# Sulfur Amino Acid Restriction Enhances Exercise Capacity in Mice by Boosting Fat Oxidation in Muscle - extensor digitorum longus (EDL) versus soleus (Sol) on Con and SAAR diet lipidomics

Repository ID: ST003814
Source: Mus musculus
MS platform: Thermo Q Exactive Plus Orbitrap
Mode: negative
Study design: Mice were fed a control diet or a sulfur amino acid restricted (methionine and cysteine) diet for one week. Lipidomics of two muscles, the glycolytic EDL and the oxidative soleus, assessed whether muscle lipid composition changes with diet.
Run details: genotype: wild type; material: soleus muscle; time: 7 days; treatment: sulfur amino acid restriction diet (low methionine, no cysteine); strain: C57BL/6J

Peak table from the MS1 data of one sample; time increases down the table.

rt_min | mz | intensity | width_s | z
9.54 | 977.562 | 3.3e5 | 15 | -
9.54 | 284.177 | 3.3e5 | 6 | -
9.54 | 481.243 | 3.2e5 | 6 | -
9.54 | 748.357 | 3.0e5 | 6 | -
9.54 | 516.390 | 3.0e5 | 8 | -
9.54 | 377.085 | 2.8e5 | 17 | -
9.54 | 765.608 | 2.7e5 | 7 | -
9.54 | 298.707 | 2.7e5 | 7 | -
9.54 | 955.583 | 2.5e5 | 7 | -
9.54 | 294.180 | 2.4e5 | 19 | -
9.54 | 467.410 | 1.6e5 | 20 | -
9.54 | 463.306 | 1.4e5 | 13 | -
9.56 | 703.396 | 1.1e6 | 8 | 1
9.56 | 393.205 | 9.5e5 | 11 | 1
9.56 | 433.332 | 7.8e5 | 12 | 1
9.56 | 937.565 | 7.5e5 | 7 | 1
9.56 | 641.405 | 5.2e5 | 7 | -
9.56 | 431.329 | 4.6e5 | 8 | -
9.56 | 624.500 | 4.3e5 | 7 | 1
9.56 | 377.214 | 4.2e5 | 7 | -
9.56 | 541.426 | 3.8e5 | 7 | -
9.56 | 428.072 | 3.6e5 | 6 | -
9.56 | 399.127 | 3.5e5 | 8 | -
9.56 | 553.447 | 3.4e5 | 14 | -
9.56 | 746.605 | 3.3e5 | 10 | -
9.56 | 507.405 | 2.6e5 | 13 | -
9.56 | 475.081 | 2.4e5 | 8 | -
9.56 | 679.352 | 2.3e5 | 6 | -
9.56 | 598.434 | 1.4e5 | 42 | -
9.59 | 727.515 | 1.0e6 | 10 | 1
9.59 | 463.283 | 9.2e5 | 14 | 1
9.59 | 490.302 | 6.7e5 | 12 | -
9.59 | 629.479 | 6.4e5 | 7 | 1
9.59 | 779.622 | 5.3e5 | 7 | 1
9.59 | 999.813 | 4.6e5 | 11 | -
9.59 | 520.054 | 4.3e5 | 11 | -
9.59 | 609.474 | 2.8e5 | 21 | -
9.59 | 675.390 | 2.5e5 | 6 | -
9.59 | 787.463 | 2.4e5 | 14 | -
9.59 | 682.405 | 2.3e5 | 4 | -
9.59 | 488.360 | 2.2e5 | 10 | -
9.59 | 672.470 | 1.8e5 | 13 | -
9.59 | 266.151 | 1.8e5 | 24 | -
9.59 | 245.103 | 1.7e5 | 33 | -
9.61 | 509.421 | 1.2e6 | 18 | 1
9.61 | 515.387 | 4.1e5 | 11 | -
9.61 | 341.197 | 3.5e5 | 12 | -
9.61 | 463.208 | 3.5e5 | 12 | -
9.61 | 265.217 | 2.9e5 | 28 | -
9.61 | 309.102 | 2.0e5 | 11 | -
9.61 | 519.311 | 2.0e5 | 6 | -
9.61 | 549.452 | 1.9e5 | 28 | -
9.61 | 436.206 | 1.7e5 | 32 | -
9.61 | 466.398 | 1.6e5 | 17 | -
9.63 | 487.328 | 1.1e6 | 14 | 1
9.63 | 738.291 | 8.0e5 | 7 | -
9.63 | 539.431 | 6.8e5 | 19 | 1
9.63 | 886.508 | 5.5e5 | 54 | 1
9.63 | 957.598 | 4.7e5 | 6 | -
9.63 | 958.602 | 4.6e5 | 4 | -
9.63 | 572.417 | 4.2e5 | 17 | 1
9.63 | 868.498 | 3.3e5 | 47 | -
9.63 | 340.294 | 2.2e5 | 7 | -
9.63 | 447.346 | 2.0e5 | 8 | -
9.63 | 642.378 | 2.0e5 | 7 | -
9.63 | 568.398 | 1.7e5 | 10 | -
9.63 | 277.144 | 1.6e5 | 11 | -
9.63 | 623.490 | 1.6e5 | 40 | -
9.63 | 545.398 | 1.6e5 | 11 | -
9.63 | 612.449 | 1.4e5 | 19 | -
9.66 | 647.408 | 7.4e5 | 7 | -
9.66 | 740.288 | 4.6e5 | 6 | -
9.66 | 717.410 | 3.5e5 | 4 | -
9.66 | 537.452 | 3.2e5 | 17 | -
9.66 | 542.406 | 2.4e5 | 18 | -
9.66 | 872.527 | 2.4e5 | 18 | -
9.66 | 836.582 | 1.9e5 | 8 | -
9.66 | 978.565 | 1.8e5 | 26 | -
9.68 | 398.195 | 1.3e6 | 10 | 1
9.68 | 741.531 | 9.6e5 | 7 | 1
9.68 | 314.398 | 9.1e5 | 21 | -
9.68 | 465.304 | 7.4e5 | 14 | 1
9.68 | 596.393 | 6.6e5 | 8 | 1
9.68 | 971.614 | 6.3e5 | 7 | 1
9.68 | 314.037 | 5.0e5 | 10 | -
9.68 | 793.635 | 4.7e5 | 7 | 1
9.68 | 465.395 | 4.7e5 | 22 | -
9.68 | 997.586 | 3.9e5 | 7 | 1
9.68 | 965.597 | 3.8e5 | 6 | 1
9.68 | 457.317 | 3.5e5 | 7 | -
9.68 | 327.290 | 3.3e5 | 22 | -
9.68 | 413.142 | 3.2e5 | 4 | -
9.68 | 769.454 | 2.9e5 | 11 | -
9.68 | 689.406 | 2.9e5 | 8 | -
9.68 | 355.322 | 2.6e5 | 37 | -
9.68 | 888.522 | 1.9e5 | 60 | -
9.68 | 831.489 | 1.8e5 | 11 | -
9.68 | 411.384 | 1.6e5 | 14 | -
9.70 | 542.197 | 1.1e6 | 8 | 1
9.70 | 985.629 | 1.0e6 | 7 | 1
